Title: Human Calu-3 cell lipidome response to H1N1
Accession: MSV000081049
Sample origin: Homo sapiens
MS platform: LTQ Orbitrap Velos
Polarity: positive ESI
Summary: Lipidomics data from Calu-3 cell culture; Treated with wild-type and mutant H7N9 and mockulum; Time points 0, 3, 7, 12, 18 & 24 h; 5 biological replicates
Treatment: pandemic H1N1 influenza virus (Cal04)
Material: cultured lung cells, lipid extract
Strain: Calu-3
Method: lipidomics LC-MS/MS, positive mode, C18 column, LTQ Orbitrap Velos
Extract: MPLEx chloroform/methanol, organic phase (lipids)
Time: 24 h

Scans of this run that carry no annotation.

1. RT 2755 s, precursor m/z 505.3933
m/e	RA
137.108	6.1
173.068	5.3
193.063	21.4
241.103	8.2
386.292	13.5
416.315	6.8
429.303	20.8
435.200	4.6
445.326	9.2
446.257	6.9
447.357	8.7
449.243	13.3
457.262	13.0
460.361	24.0
461.249	27.2
470.323	54.5
478.412	6.0
487.332	100.0
488.389	39.8
496.935	60.3

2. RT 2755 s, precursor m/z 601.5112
m/e	RA
91.053	7.4
93.069	24.5
95.084	100.0
97.064	5.1
97.100	30.1
105.069	6.3
107.084	20.0
109.100	61.8
111.079	4.4
111.115	12.3
113.095	4.1
119.084	7.1
121.099	39.7
123.115	32.7
133.099	13.0
135.115	36.3
137.131	13.8
147.115	9.0
149.130	20.4
151.146	8.2
161.130	10.2
163.146	12.5
165.161	5.1
175.145	8.3
177.161	4.9
245.223	5.1
247.239	7.7
263.233	18.7
265.249	22.4
601.510	71.6

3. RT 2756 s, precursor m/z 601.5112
m/e	RA
147.115	5.8
149.143	12.7
151.058	5.1
161.048	11.1
167.161	5.4
175.189	15.3
177.134	15.2
179.135	4.8
189.143	13.1
191.161	16.1
235.170	8.9
245.251	15.0
247.259	19.8
249.062	7.8
261.299	7.2
263.203	93.4
265.229	99.6
266.247	5.8
279.216	4.7
291.280	4.8
301.230	11.5
303.277	7.1
313.366	10.6
315.246	6.9
319.253	100.0
320.171	6.1
321.301	63.3
335.309	5.0
339.315	18.3
345.375	4.8
527.555	58.9
545.543	15.2
565.573	6.6
573.063	9.5
583.562	11.6
584.601	5.3

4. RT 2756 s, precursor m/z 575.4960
m/e	RA
91.053	6.9
93.069	28.4
95.084	100.0
97.100	41.6
107.084	24.9
109.100	55.4
111.079	5.7
111.115	12.4
121.099	51.0
123.115	27.2
133.099	6.0
135.115	42.1
137.130	12.8
149.130	20.5
163.146	6.4
177.161	6.2
219.208	4.9
237.217	7.6
247.238	4.9
265.248	6.2
575.496	16.1

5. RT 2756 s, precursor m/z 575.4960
m/e	RA
121.153	5.5
123.147	7.3
135.151	18.0
136.996	7.0
149.077	15.5
151.169	5.5
163.075	8.6
165.194	5.2
175.129	5.8
177.157	7.7
179.214	4.0
191.209	5.2
219.259	19.6
237.198	71.1
239.219	14.6
245.204	11.8
247.204	20.4
263.217	18.8
265.245	100.0
293.301	13.8
311.324	4.5
313.333	34.6
319.256	30.3
321.275	40.2
339.256	57.6
501.563	39.4
517.364	4.6
519.507	7.0
557.442	9.8

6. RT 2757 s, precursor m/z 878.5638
m/e	RA
184.045	14.6
268.228	15.5
287.243	19.2
329.052	5.5
388.070	5.4
442.361	9.2
458.378	22.0
491.201	10.6
493.782	12.4
537.625	4.7
568.073	5.7
606.658	4.9
611.262	22.6
625.365	14.1
679.865	10.3
693.805	13.1
758.534	10.0
782.709	5.1
819.822	100.0
834.603	11.1
846.690	12.2
861.004	33.8
862.114	26.6

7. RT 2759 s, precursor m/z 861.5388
m/e	RA
184.111	34.0
219.165	66.8
262.075	75.1
267.322	28.8
338.246	15.0
413.292	41.6
457.145	46.3
499.184	27.8
504.066	18.1
512.316	94.5
531.233	36.1
533.687	76.7
534.815	56.1
567.804	47.9
580.346	58.9
591.543	42.5
601.522	27.8
619.609	52.0
644.799	22.3
657.351	63.8
659.406	83.1
689.466	39.9
694.609	67.8
754.909	64.6
801.645	33.0
802.598	56.4
817.804	56.8
825.617	60.7
830.351	31.5
839.069	24.0
843.713	100.0
844.846	55.4
858.198	58.5

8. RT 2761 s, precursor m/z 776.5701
m/e	RA
184.015	24.5
504.386	42.9
522.412	100.0
758.572	13.1

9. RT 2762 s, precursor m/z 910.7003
m/e	RA
95.084	5.8
124.999	4.4
184.071	58.2
203.049	9.2
265.004	4.7
283.015	100.0
284.018	42.6
285.019	55.4
286.022	8.1

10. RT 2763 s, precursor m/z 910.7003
m/e	RA
283.055	16.2
283.982	8.7
285.020	6.7
628.490	11.7
647.709	12.0
648.576	38.5
649.639	35.7
650.592	100.0
892.782	8.0

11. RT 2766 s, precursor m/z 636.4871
m/e	RA
184.074	63.0
212.196	7.0
297.316	5.6
395.126	4.5
413.269	8.8
508.409	22.7
543.694	7.3
575.837	5.4
581.301	100.0
601.427	12.1
618.589	14.1
629.357	5.1

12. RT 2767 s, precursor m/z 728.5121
m/e	RA
183.997	84.3
215.185	3.8
388.209	18.5
468.341	6.5
501.242	5.3
503.206	3.7
511.374	13.3
579.962	4.4
604.968	17.0
615.155	7.3
668.459	19.2
673.940	4.5
687.592	4.8
693.723	9.8
710.551	20.8
716.503	7.9
720.761	8.8
723.645	6.8
728.520	100.0

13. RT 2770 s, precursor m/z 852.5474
m/e	RA
184.010	35.3
337.235	17.4
505.476	43.3
645.836	18.2
667.790	44.5
708.597	23.0
710.544	11.3
711.776	24.9
755.656	31.9
764.633	29.9
765.419	100.0
792.518	24.8
793.965	30.8
796.561	41.5
808.940	9.5
823.727	28.9
834.436	41.4

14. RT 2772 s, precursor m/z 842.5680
m/e	RA
250.231	4.5
262.241	53.1
263.130	6.4
384.277	5.3
500.445	100.0
502.534	8.5
503.182	4.3
518.505	82.4
524.601	6.5
586.619	6.4
622.712	4.6
653.598	4.2
662.642	6.0
671.878	4.6
680.565	79.6
824.806	14.1
825.689	5.1

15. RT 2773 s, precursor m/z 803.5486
m/e	RA
184.053	31.1
203.080	6.2
219.115	72.7
220.078	51.3
221.087	11.0
561.460	4.8
618.631	6.4
729.535	9.8
730.539	5.2
785.607	55.3
786.471	100.0

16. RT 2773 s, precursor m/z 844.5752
m/e	RA
184.070	100.0
194.999	11.7
219.171	6.7
262.250	11.5
263.252	11.3
264.267	5.8
661.400	4.0

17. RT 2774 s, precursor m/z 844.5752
m/e	RA
184.059	16.5
262.259	5.5
263.220	7.7
364.136	4.1
463.154	6.0
494.286	4.0
501.561	5.4
502.452	6.2
504.956	6.2
518.410	4.9
520.525	11.3
570.453	6.0
650.546	4.8
659.740	100.0
672.574	57.5
673.244	5.1
682.567	14.3
732.474	16.9
733.161	5.8
757.557	5.9
788.462	89.6
808.719	9.4
826.460	33.7
827.335	7.8

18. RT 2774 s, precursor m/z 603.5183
m/e	RA
91.053	8.2
93.069	21.3
94.072	7.9
95.084	100.0
96.088	30.0
97.100	29.5
98.103	8.3
107.084	18.5
108.087	6.0
109.100	53.6
110.103	20.2
111.115	13.2
119.084	6.4
121.099	45.3
122.103	13.7
123.115	27.6
124.119	12.0
133.099	10.6
134.103	6.7
135.115	38.5
136.118	18.4
137.131	11.1
138.134	5.5
147.114	6.6
149.130	18.5
150.134	5.8
151.146	5.5
153.125	5.6
163.146	12.9
164.149	6.0
177.162	5.8
263.232	6.5
264.236	9.4
265.249	13.9
266.253	12.5
603.517	94.2

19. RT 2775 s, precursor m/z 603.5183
m/e	RA
135.080	9.8
136.126	9.8
147.173	7.2
148.151	5.7
149.067	12.6
150.105	7.6
163.208	11.4
176.221	5.8
177.122	6.7
189.052	8.4
191.246	8.5
193.177	7.0
199.240	8.3
235.210	7.2
246.288	10.5
247.205	30.9
248.287	9.1
263.203	29.7
264.182	54.1
265.211	100.0
266.325	61.0
267.244	26.9
301.198	6.8
319.224	33.0
320.284	67.6
321.305	47.5
337.372	5.5
349.303	5.3
511.571	15.1
515.585	10.8
529.646	49.6
545.349	5.8
547.649	21.1
549.692	6.9
558.375	6.4
585.423	14.9

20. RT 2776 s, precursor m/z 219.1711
m/e	RA
121.126	14.7
131.148	13.5
145.085	29.8
159.056	12.0
161.014	7.1
162.202	10.7
163.184	10.0
178.021	8.9
201.113	40.5
203.254	100.0

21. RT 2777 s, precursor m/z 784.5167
m/e	RA
184.041	100.0
322.364	19.0
346.396	11.0
502.262	36.1
566.080	24.9
624.649	37.3
634.649	27.3
725.591	27.2
727.566	38.8
728.627	55.6
741.478	32.3
748.799	37.7
753.356	50.1
766.657	31.5

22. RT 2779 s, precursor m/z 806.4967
m/e	RA
152.005	63.2
184.071	8.5
219.171	53.6
241.153	43.2
370.169	100.0
588.333	37.1
806.497	87.8

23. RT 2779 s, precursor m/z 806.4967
m/e	RA
241.109	8.2
370.160	51.7
588.344	100.0

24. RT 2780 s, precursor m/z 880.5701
m/e	RA
184.008	16.5
283.125	6.6
287.050	20.4
325.305	7.6
338.242	5.4
388.896	5.9
464.276	12.2
575.687	29.6
592.655	7.2
597.056	7.4
604.214	7.3
609.508	7.0
613.462	6.1
615.300	15.3
616.541	5.7
621.779	8.7
661.741	7.0
662.447	8.1
674.401	12.3
681.483	9.8
695.507	47.2
697.572	7.7
730.231	10.1
742.401	10.9
746.630	9.5
764.574	11.7
765.545	19.2
782.579	18.4
784.700	8.0
819.639	8.0
820.738	28.3
821.674	100.0
836.528	6.7
845.648	7.0
863.507	49.5
864.798	33.4

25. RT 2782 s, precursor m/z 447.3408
m/e	RA
85.091	11.2
99.084	14.8
141.053	78.2
149.028	5.1
289.072	100.0
307.167	41.2

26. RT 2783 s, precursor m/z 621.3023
m/e	RA
215.095	6.4
241.146	6.4
271.145	12.9
279.188	7.2
335.161	12.5
433.124	23.7
434.191	4.5
453.091	7.9
509.158	32.3
565.276	100.0
603.705	5.4

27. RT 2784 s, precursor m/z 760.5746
m/e	RA
184.079	100.0
461.999	5.1
520.094	14.5
575.639	35.7
653.592	17.0
701.543	14.6
731.800	12.2
742.571	20.6
743.621	19.6

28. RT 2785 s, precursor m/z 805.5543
m/e	RA
241.133	9.3
370.150	50.8
588.352	100.0

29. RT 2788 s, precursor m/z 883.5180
m/e	RA
282.978	100.0
601.547	41.2
623.532	99.8
641.537	7.0

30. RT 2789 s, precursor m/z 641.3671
m/e	RA
193.246	5.4
195.111	60.4
196.026	6.8
271.093	10.4
284.215	8.2
303.343	4.2
348.318	5.1
363.179	10.0
370.156	10.1
377.404	4.5
432.197	4.1
436.312	9.1
445.515	7.2
482.841	11.7
495.584	24.2
514.413	5.0
517.436	100.0
519.490	6.6
537.260	7.0
541.119	9.4
552.054	7.2
567.516	4.1
579.232	4.4
582.354	4.1
583.025	5.6
585.514	4.0
595.698	17.4
609.442	14.9
614.251	5.8
622.445	5.1
623.505	52.7
624.577	9.5
627.106	6.5
632.590	13.8

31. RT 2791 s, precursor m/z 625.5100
m/e	RA
91.053	29.6
93.069	19.7
95.084	43.7
97.063	8.4
97.100	18.0
105.069	22.4
107.084	17.0
109.100	26.6
111.115	7.8
117.068	8.4
119.084	25.8
121.099	33.3
123.115	9.6
131.084	10.5
133.099	22.7
135.115	26.8
137.130	4.5
145.099	7.9
147.115	11.5
149.130	13.6
151.145	4.4
153.126	4.8
157.099	5.6
161.130	6.2
163.146	5.2
171.114	5.1
203.176	21.3
247.238	9.9
265.249	16.6
269.222	6.6
339.284	100.0
393.295	9.6
625.509	36.7

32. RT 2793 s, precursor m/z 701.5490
m/e	RA
184.004	100.0
518.514	4.8
641.518	4.4
642.451	59.5
643.457	33.0
683.524	17.4
684.711	4.6

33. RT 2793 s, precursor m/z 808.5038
m/e	RA
152.005	7.4
153.009	0.8
184.071	0.6
219.171	3.7
220.175	3.2
221.177	0.6
241.153	3.3
242.156	2.6
243.160	0.6
370.169	11.3
371.172	13.2
372.174	5.2
588.333	1.8
589.335	7.6
590.339	9.7
808.503	100.0

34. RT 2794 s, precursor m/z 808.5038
m/e	RA
241.107	5.9
242.197	5.1
370.194	36.6
371.166	48.2
372.176	19.0
588.408	22.8
589.389	87.0
590.374	100.0

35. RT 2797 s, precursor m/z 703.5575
m/e	RA
183.975	100.0
184.966	23.1
185.988	4.5
644.510	4.8
685.555	17.7

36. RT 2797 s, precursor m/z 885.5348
m/e	RA
184.071	53.5
185.075	4.7
203.048	4.0
283.015	100.0
284.018	32.2
285.019	19.4
602.510	5.8
603.516	18.5
625.507	9.0

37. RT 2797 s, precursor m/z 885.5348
m/e	RA
184.091	7.3
283.004	44.9
284.010	17.8
285.009	8.8
601.629	7.1
602.820	9.9
603.594	17.1
623.654	20.5
624.736	16.0
625.613	100.0
643.577	6.3
844.398	4.6
867.509	4.7

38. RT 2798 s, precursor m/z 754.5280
m/e	RA
183.999	100.0
695.632	4.3

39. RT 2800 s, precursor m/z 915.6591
m/e	RA
469.275	100.0
606.658	6.0
669.260	6.4
697.489	5.1
705.689	5.0
727.542	5.3
855.640	5.5
897.160	6.6
897.764	4.1
898.588	8.1

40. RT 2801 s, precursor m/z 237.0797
m/e	RA
116.967	53.2
134.977	8.5
195.033	100.0
237.080	13.7
